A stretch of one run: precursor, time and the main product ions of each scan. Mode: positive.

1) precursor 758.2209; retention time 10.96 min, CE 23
Strong: 184.0732 / 281.0508 / 299.0617 / 355.0702 / 359.0280 / 415.0365 / 429.0888 / 503.1074. Medium: 149.0450 / 167.0560 / 221.0848 / 225.0433 / 239.0949 / 341.0194.

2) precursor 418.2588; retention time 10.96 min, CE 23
Strong: 94.9019 / 316.9988.

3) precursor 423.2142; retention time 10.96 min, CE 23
Strong: 423.2137. Weak: 89.0596 / 185.8409 / 228.9651 / 369.1080.

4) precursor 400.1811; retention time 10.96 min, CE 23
Strong: 400.1810. Weak: 118.0403 / 134.1174 / 228.9680 / 251.8490 / 372.4507.

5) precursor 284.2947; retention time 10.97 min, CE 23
Strong: 284.2946.

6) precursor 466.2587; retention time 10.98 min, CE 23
Strong: 202.0775. Medium: 102.9899 / 106.8792 / 169.0725 / 332.3138.

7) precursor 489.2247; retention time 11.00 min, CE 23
Strong: 489.2258. Weak: 126.1549 / 202.0775 / 228.9681 / 329.2780 / 350.3617 / 377.1884 / 433.2513 / 467.8907.

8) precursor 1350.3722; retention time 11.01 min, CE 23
Strong: 221.0845 / 225.0430 / 239.0947 / 281.0507 / 299.0616 / 355.0699 / 359.0283 / 429.0884. Medium: 149.0445 / 295.1028 / 341.0184 / 369.1226 / 415.0354 / 503.1077.

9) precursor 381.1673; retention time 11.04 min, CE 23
Strong: 381.1671. Weak: 71.9553 / 167.9954 / 228.9628 / 311.1653.

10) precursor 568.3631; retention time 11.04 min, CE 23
Strong: 61.9428 / 106.0935 / 202.0894 / 204.1993 / 228.9601 / 361.9508 / 464.7207 / 483.2713.

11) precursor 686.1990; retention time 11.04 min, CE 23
Strong: 355.0702 / 357.0674 / 361.0260 / 429.0883 / 430.0895 / 431.0865. Medium: 73.0469 / 223.0821 / 225.0432 / 239.0954 / 343.0161 / 356.0700 / 359.0290 / 686.2009.

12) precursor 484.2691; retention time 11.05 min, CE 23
Strong: 484.2746. Medium: 89.0598 / 133.0861 / 228.9667 / 229.2160 / 399.1787 / 467.3577. Weak: 82.9763 / 271.2440 / 278.0394 / 392.4347.

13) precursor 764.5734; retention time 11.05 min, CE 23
Strong: 102.1276 / 184.0733. Medium: 664.4575. Weak: 228.9662 / 608.3965.

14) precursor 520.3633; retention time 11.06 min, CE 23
Strong: 70.0392 / 182.1066 / 331.0658.

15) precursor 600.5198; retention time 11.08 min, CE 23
Strong: 66.0432 / 75.0229 / 128.9771 / 166.9884 / 177.1130 / 202.0894 / 218.8729 / 228.9709 / 439.8069 / 454.9034.

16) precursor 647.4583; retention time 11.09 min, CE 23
Strong: 647.4578. Weak: 74.9989 / 89.0598 / 103.1220 / 114.8387 / 239.7340 / 309.9434 / 324.1462 / 631.0002.

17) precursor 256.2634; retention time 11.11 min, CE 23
Strong: 256.2631.

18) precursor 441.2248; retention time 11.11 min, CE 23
Strong: 441.2245. Weak: 189.1974 / 197.1281 / 228.9663 / 344.3174.

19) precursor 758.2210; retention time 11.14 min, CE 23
Strong: 184.0731 / 281.0510 / 299.0614 / 341.0179 / 355.0694 / 359.0280 / 415.0361 / 429.0884 / 503.1078. Medium: 149.0450 / 167.0555 / 221.0844 / 225.0430 / 239.0944.

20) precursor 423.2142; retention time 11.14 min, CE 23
Strong: 423.2140. Weak: 53.0690 / 89.0596 / 109.0092 / 121.0793 / 191.9327 / 202.0672.

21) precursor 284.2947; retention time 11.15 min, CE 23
Strong: 284.2945.

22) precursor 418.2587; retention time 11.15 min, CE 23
Strong: 90.9582 / 124.8831 / 202.0894 / 228.9611 / 228.9736 / 334.7563 / 362.2954.

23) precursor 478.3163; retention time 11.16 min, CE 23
Strong: 82.8937 / 87.1009 / 87.8664 / 126.9523 / 147.8196 / 160.9029 / 228.9717 / 235.1433 / 398.9313 / 440.7437.

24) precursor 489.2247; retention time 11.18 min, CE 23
Strong: 489.2253. Weak: 143.9969 / 175.8811 / 228.9615 / 276.7771 / 347.3836 / 377.1877 / 433.2516.

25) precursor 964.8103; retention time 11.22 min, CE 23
Strong: 102.1276. Weak: 202.0777.

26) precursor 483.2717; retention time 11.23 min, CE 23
Strong: 89.0595 / 202.0770 / 228.9588 / 399.1777 / 467.3581. Medium: 84.0325 / 228.9710 / 251.0273.

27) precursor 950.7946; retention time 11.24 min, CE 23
Strong: 202.0776. Medium: 188.8827 / 346.7850 / 358.1365.

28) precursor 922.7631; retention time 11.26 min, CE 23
Strong: 102.1277 / 202.0778 / 203.0814 / 228.9702 / 642.5812. Medium: 203.2090 / 228.9579 / 255.0643 / 263.2273 / 607.5679 / 632.6381 / 661.3937 / 715.8389 / 736.9371.

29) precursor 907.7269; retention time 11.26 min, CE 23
Strong: 97.9367 / 102.1280 / 151.1207 / 184.0741 / 228.9690 / 321.8605 / 350.9624 / 355.0701 / 429.0887 / 537.6998.

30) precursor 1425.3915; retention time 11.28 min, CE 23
Strong: 149.0450 / 221.0843 / 225.0426 / 239.0949 / 281.0509 / 295.1030 / 299.0614 / 341.0176 / 355.0698 / 356.0704 / 359.0283 / 429.0883 / 430.0883 / 431.0877.

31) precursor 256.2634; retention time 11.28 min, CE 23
Strong: 256.2632.

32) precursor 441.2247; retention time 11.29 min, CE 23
Strong: 441.2243. Weak: 228.9686.

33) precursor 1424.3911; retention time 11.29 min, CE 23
Strong: 221.0843 / 225.0427 / 239.0950 / 281.0514 / 299.0620 / 355.0699 / 359.0283 / 429.0883. Medium: 149.0452 / 295.1037 / 341.0185 / 369.1202 / 415.0377 / 503.1071.

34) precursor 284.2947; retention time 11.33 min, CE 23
Strong: 284.2945.

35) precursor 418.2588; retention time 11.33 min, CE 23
Strong: 75.9628 / 172.8382 / 218.8461 / 370.0434.

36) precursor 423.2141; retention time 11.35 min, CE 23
Strong: 423.2138. Weak: 89.0594 / 126.0846 / 140.1594 / 234.2847 / 329.8488 / 362.8169 / 416.4131.

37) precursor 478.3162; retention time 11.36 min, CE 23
Strong: 52.0321 / 88.9783 / 98.0038 / 98.0885 / 100.9422 / 131.8485 / 185.8047 / 197.8542 / 228.9689 / 248.2282 / 267.7766 / 272.1198 / 296.7925 / 315.0669.

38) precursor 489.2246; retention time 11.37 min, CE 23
Strong: 489.2253. Weak: 128.9945 / 144.8226 / 177.7879 / 191.9474 / 212.0707 / 228.9595 / 228.9717 / 377.1876 / 433.2504 / 466.2614.

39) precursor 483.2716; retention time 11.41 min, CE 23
Strong: 53.8934 / 89.0598 / 107.9670 / 133.0859 / 228.9666 / 239.8897 / 399.1781 / 467.3566.

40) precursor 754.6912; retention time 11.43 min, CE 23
Strong: 102.1278 / 160.1624 / 184.0736 / 288.9395 / 626.7195.

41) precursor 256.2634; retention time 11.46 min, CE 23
Strong: 256.2632.

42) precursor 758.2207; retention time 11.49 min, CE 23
Strong: 184.0733 / 202.0780 / 281.0506 / 299.0613 / 355.0696 / 359.0283 / 415.0363 / 429.0885 / 503.1067. Medium: 149.0450 / 221.0844 / 225.0427 / 239.0952 / 341.0179.

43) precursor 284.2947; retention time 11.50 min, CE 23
Strong: 284.2945.

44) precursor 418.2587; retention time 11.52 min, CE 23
Strong: 171.1482 / 200.0169 / 228.9617 / 418.2584.

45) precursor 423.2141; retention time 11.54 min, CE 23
Strong: 423.2139. Weak: 52.9553 / 58.9826 / 89.0598 / 133.0856 / 161.8582 / 231.1996 / 259.0818 / 283.1753.

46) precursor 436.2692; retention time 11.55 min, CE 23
Strong: 84.0901 / 86.0787 / 86.9202 / 93.9949 / 182.8925 / 228.9609 / 335.3636 / 431.9978.

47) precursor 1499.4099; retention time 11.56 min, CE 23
Strong: 221.0842 / 225.0431 / 239.0946 / 281.0513 / 295.1029 / 299.0611 / 341.0177 / 355.0695 / 356.0719 / 415.0367 / 429.0888 / 430.0904. Medium: 202.0894 / 359.0290.

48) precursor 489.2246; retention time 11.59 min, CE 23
Strong: 489.2252. Weak: 113.0954 / 181.1365 / 212.9375 / 249.9141 / 254.8478 / 377.1867 / 433.2504.

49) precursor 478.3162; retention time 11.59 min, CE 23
Strong: 62.0346 / 99.0607 / 113.0576 / 382.2883.

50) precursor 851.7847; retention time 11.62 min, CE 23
Strong: 564.5032 / 566.5182 / 568.5341 / 578.5189 / 580.5338 / 583.4688. Medium: 330.3050 / 552.5035 / 561.4863 / 582.5500 / 585.4827 / 594.5504 / 595.4693 / 597.4832.

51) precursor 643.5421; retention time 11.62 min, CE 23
Strong: 643.5409. Medium: 275.1982. Weak: 71.8935 / 119.8639 / 135.0805 / 223.7442 / 325.1801 / 369.3503 / 392.6533 / 454.4032 / 608.4409.

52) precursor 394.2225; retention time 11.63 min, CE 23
Strong: 83.0086 / 102.9841 / 228.9727 / 301.8217 / 308.2230 / 340.2983 / 359.0219.

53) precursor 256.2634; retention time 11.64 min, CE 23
Strong: 256.2630.

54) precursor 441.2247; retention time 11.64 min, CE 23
Strong: 441.2245. Weak: 202.0659 / 228.9652 / 293.9690.

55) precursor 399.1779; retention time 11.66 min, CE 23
Strong: 399.1776. Weak: 81.0699 / 116.1069 / 127.1116 / 134.1176 / 380.3519 / 381.3556.

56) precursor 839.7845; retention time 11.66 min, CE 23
Strong: 540.5028 / 552.5029 / 554.5185 / 566.5184 / 568.5341 / 582.5501. Medium: 228.9668 / 557.4523 / 571.4683 / 580.5342 / 583.4692 / 585.4845 / 594.5500 / 596.5661.

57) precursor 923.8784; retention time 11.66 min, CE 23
Strong: 102.1277. Weak: 202.0892 / 202.8260 / 228.9642 / 244.0274 / 325.2938 / 576.5072 / 619.5842 / 644.5983 / 645.5972 / 741.7899 / 839.7059.

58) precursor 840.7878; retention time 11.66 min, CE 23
Strong: 552.5026 / 553.5063 / 554.5192 / 555.5217 / 567.5229 / 568.5350 / 569.5373 / 583.5532. Medium: 541.5068 / 566.5181 / 572.4730 / 581.5372 / 582.5485 / 595.5511.

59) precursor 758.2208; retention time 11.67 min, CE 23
Strong: 184.0733 / 221.0850 / 281.0508 / 299.0613 / 341.0185 / 355.0700 / 359.0292 / 415.0361 / 429.0880 / 503.1068. Medium: 149.0452 / 167.0554 / 202.0892 / 239.0950.

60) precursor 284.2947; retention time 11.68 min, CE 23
Strong: 284.2943.

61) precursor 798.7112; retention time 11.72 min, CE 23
Strong: 102.1277 / 184.0735 / 207.9978 / 228.9719 / 511.4644 / 523.4708 / 524.4733 / 525.4762 / 552.5062 / 553.5082. Medium: 205.9304 / 228.9594 / 510.4618 / 513.5150.

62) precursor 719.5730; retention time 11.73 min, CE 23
Strong: 719.5721. Medium: 351.2293.

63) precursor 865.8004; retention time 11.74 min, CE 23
Strong: 566.5176 / 580.5336 / 594.5494. Medium: 597.4844. Weak: 251.2366 / 568.5331 / 575.5023 / 578.5161 / 581.5369 / 583.4701 / 611.4998.

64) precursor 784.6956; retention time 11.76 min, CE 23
Strong: 138.9383 / 184.0738 / 203.0816 / 207.9979 / 228.9674 / 351.9674 / 403.9365 / 784.6913.

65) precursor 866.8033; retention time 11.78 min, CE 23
Strong: 580.5345 / 581.5383 / 595.5533. Medium: 566.5212 / 567.5222 / 569.5385 / 579.5223 / 594.5517 / 597.4835 / 598.4894. Weak: 576.5082 / 582.5479 / 583.5551 / 593.5385.

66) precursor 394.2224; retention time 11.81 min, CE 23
Strong: 91.9102 / 228.9600 / 228.9732 / 239.9170 / 261.0049 / 262.9560 / 292.8104 / 301.0772.

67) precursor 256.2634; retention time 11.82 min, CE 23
Strong: 256.2631.

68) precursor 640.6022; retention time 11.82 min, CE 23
Strong: 152.8436 / 171.0817 / 228.9639 / 324.7990 / 352.6829 / 383.0284 / 394.8397 / 406.3270 / 498.1152 / 640.5974.

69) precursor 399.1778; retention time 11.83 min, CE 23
Strong: 399.1775. Weak: 57.0699 / 81.0699 / 116.1070 / 127.1117 / 134.1178 / 202.0660 / 228.9692 / 380.3521 / 381.3555.

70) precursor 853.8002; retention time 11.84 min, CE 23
Strong: 566.5185 / 568.5341 / 580.5340 / 582.5497. Medium: 554.5181 / 585.4839 / 594.5501 / 597.4847. Weak: 567.5231 / 569.5367 / 571.4688 / 583.5521 / 599.4993 / 608.5656.

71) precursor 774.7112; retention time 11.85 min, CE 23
Strong: 184.0735. Medium: 102.1278 / 202.0892 / 228.9660 / 551.3720. Weak: 367.6620 / 369.1269 / 637.9442.

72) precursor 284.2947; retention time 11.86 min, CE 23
Strong: 284.2945.

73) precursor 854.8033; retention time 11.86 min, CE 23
Strong: 566.5185 / 567.5217 / 568.5340 / 569.5373 / 581.5373 / 582.5494 / 583.5532. Medium: 554.5189 / 555.5220 / 580.5338 / 586.4891 / 595.5533 / 598.4894 / 600.5033.

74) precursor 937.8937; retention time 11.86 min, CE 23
Strong: 102.1277. Medium: 853.7252.

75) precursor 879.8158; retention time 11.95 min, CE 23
Strong: 580.5339 / 594.5495. Medium: 597.4848 / 599.4999 / 608.5649 / 611.5005 / 623.5005. Weak: 575.5041 / 582.5493 / 592.5342 / 595.5541.

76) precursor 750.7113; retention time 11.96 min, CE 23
Strong: 88.1121 / 184.0737 / 202.0895 / 228.9639. Medium: 130.0062 / 143.8375 / 354.6636 / 438.3451.

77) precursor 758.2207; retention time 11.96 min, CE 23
Strong: 221.0841 / 281.0508 / 299.0615 / 355.0698 / 359.0287 / 415.0371 / 429.0889 / 503.1076. Medium: 149.0452 / 184.0738 / 202.0892 / 225.0431 / 239.0957 / 341.0191.

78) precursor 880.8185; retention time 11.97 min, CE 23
Strong: 580.5344 / 581.5378 / 594.5499 / 595.5533. Medium: 582.5460 / 583.5542 / 592.5336 / 593.5367 / 597.4844 / 598.4893 / 600.5021 / 609.5676 / 612.5045 / 624.5044.

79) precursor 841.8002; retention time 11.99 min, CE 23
Strong: 542.5184 / 554.5181 / 556.5339 / 568.5339 / 570.5498 / 582.5496 / 596.5652. Medium: 571.4692 / 573.4838 / 585.4852. Weak: 555.5243 / 563.5016 / 599.4985.

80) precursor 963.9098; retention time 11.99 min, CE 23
Strong: 102.1277. Medium: 879.7383. Weak: 228.9665 / 905.7561.

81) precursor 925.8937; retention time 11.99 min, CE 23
Strong: 102.1277. Medium: 577.5183 / 578.5222 / 626.5219 / 652.5381. Weak: 202.0892 / 625.5178 / 640.5381 / 651.5335 / 841.7268.

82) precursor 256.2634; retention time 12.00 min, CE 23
Strong: 256.2630.

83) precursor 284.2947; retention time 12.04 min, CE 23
Strong: 284.2943.

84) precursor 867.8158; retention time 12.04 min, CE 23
Strong: 568.5336 / 580.5335 / 582.5491. Medium: 594.5493 / 596.5652. Weak: 581.5393 / 599.4993.

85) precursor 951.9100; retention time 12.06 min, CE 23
Strong: 102.1277. Weak: 867.7380.

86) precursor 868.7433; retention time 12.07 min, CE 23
Strong: 583.5530 / 868.7430. Medium: 569.5373 / 580.5339 / 581.5377 / 582.5496. Weak: 568.5342 / 586.4899 / 594.5496 / 595.5530 / 596.5646 / 597.5682 / 598.4890 / 600.5049.

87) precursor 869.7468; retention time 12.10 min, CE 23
Strong: 869.7466. Medium: 581.5375 / 582.5438 / 583.5530 / 584.5560. Weak: 568.5345 / 569.5373 / 570.5411 / 580.5330 / 595.5526 / 596.5586 / 597.5688 / 598.5717 / 601.5098.

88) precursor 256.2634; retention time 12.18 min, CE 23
Strong: 256.2631.

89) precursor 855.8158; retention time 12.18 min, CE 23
Strong: 568.5338 / 570.5495 / 582.5493. Medium: 556.5339 / 584.5652 / 596.5646 / 599.4996. Weak: 569.5372 / 573.4849 / 577.5166 / 583.5518 / 585.4849 / 587.5010.

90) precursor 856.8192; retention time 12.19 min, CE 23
Strong: 568.5341 / 569.5375 / 570.5491 / 571.5530 / 582.5499 / 583.5531. Medium: 556.5339 / 557.5377 / 584.5631 / 585.5688 / 586.4894 / 597.5693 / 600.5045. Weak: 578.5225.

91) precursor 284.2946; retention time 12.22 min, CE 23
Strong: 284.2944.

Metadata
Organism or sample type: Homo sapiens
Instrument: Thermo Orbitrap Exploris 240
Run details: time: 72 hours post infection; strain: HFF-hTERT fibroblasts; material: cultured fibroblast cells; treatment: HCMV infection (TB40/E-GFP)
Data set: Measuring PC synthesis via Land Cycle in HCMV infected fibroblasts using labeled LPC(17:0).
